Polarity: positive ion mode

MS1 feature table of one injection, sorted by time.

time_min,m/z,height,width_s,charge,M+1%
17.71,135.008,1.6e1,4,-,-
17.72,658.628,5.7e1,2,1,60
17.72,649.638,5.2e1,12,-,-
17.72,765.518,2.3e1,6,-,-
17.72,173.079,1.4e1,5,-,-
17.72,688.674,5.4e1,5,-,-
17.72,551.528,4.7e1,4,-,-
17.72,357.261,4.3e1,6,-,-
17.72,663.667,4.1e1,6,-,-
17.72,519.463,2.9e1,11,-,-
17.72,491.431,1.7e1,3,-,-
17.72,754.701,1.5e1,4,-,-
17.72,147.939,1.4e1,5,-,-
17.73,573.512,4.9e1,12,-,-
17.73,641.574,4.4e1,9,-,-
17.73,656.593,4.2e1,5,-,-
17.73,520.473,3.7e1,6,-,-
17.73,697.628,2.6e1,4,-,-
17.73,694.494,2.5e1,5,-,-
17.74,692.701,5.7e1,6,-,-
17.74,600.535,4.6e1,6,-,-
17.74,705.696,2.6e1,5,-,-
17.75,565.552,5.4e1,5,-,-
17.75,629.578,4.9e1,5,-,-
17.75,549.511,4.8e1,20,-,-
17.75,537.514,4.2e1,7,-,-
17.75,518.468,2.7e1,8,-,-
17.75,763.515,2.5e1,4,-,-
17.75,484.387,1.4e1,4,-,-
17.76,652.667,5.5e1,4,-,-
17.76,621.612,5.4e1,5,-,-
17.76,647.622,5.3e1,8,-,-
17.76,338.344,5.1e1,5,-,-
17.76,545.479,4.9e1,3,-,-
17.76,526.528,4.1e1,5,-,-
17.76,406.339,3.5e1,5,-,-
17.76,520.491,3.5e1,3,-,-
17.76,521.482,3.4e1,8,-,-
17.76,504.458,2.9e1,4,-,-
17.77,546.492,4.1e1,6,-,-
17.77,716.700,3.8e1,6,-,-
17.77,217.105,3.0e1,6,-,-
17.77,498.507,2.6e1,4,-,-
17.77,514.523,2.2e1,3,-,-
17.77,751.524,2.0e1,3,-,-
17.77,601.540,5.8e1,5,-,-
17.77,670.618,4.9e1,8,-,-
17.78,482.463,3.6e1,3,-,-
17.78,558.504,3.2e1,4,-,-
17.79,649.653,4.0e1,2,-,-
17.79,401.290,3.7e1,4,-,-
17.80,703.674,3.2e1,3,-,-
17.83,178.991,3.5e1,3,-,-
17.83,124.958,3.4e1,6,-,-
17.83,158.003,3.0e1,4,-,-
17.84,420.790,4.0e1,3,-,-
17.84,246.871,3.1e1,4,-,-
17.84,516.732,1.9e1,3,-,-
17.85,212.886,1.7e1,6,-,-
17.87,491.721,1.5e1,4,-,-
17.88,358.822,4.2e1,3,-,-
17.88,396.745,4.2e1,3,-,-
17.88,341.814,5.6e1,6,-,-
17.88,342.809,2.6e1,5,-,-
17.88,374.792,1.5e1,3,-,-
17.89,174.955,5.1e1,4,-,-
17.89,253.908,5.0e1,5,-,-
17.89,133.932,4.8e1,3,-,-
17.89,294.861,2.4e1,7,-,-
17.89,313.915,1.6e1,5,-,-
17.89,659.573,7.1e0,3,-,-
17.90,156.968,4.7e1,6,-,-
17.90,293.862,3.2e1,7,-,-
17.90,137.986,2.9e1,5,-,-
17.90,458.731,2.6e1,2,-,-
17.90,160.953,1.9e1,6,-,-
17.90,117.935,1.6e1,5,-,-
17.90,102.095,1.3e1,4,-,-
17.92,171.991,5.0e1,7,-,-
17.92,139.996,2.5e1,8,-,-
17.92,321.896,1.5e1,6,-,-
17.94,259.893,4.8e1,7,-,-
17.94,109.023,1.7e1,13,-,-
17.94,454.786,1.6e1,3,-,-
17.94,478.731,9.8e0,4,-,-
17.94,611.646,7.1e0,3,-,-
17.94,275.886,5.6e1,4,-,-
17.94,136.460,1.8e1,4,-,-
17.94,642.649,1.2e1,7,-,-
17.95,110.520,3.5e1,11,-,-
17.95,146.976,2.8e1,10,-,-
17.95,122.968,1.1e1,5,-,-
17.95,125.475,9.1e0,3,-,-
17.96,243.881,1.1e1,4,-,-
17.96,436.249,7.1e0,5,-,-
17.97,260.883,3.7e1,6,-,-
17.97,138.995,2.5e1,4,-,-
17.97,570.716,1.3e1,5,-,-
17.97,140.998,1.2e1,5,-,-
17.97,214.894,1.2e1,4,-,-
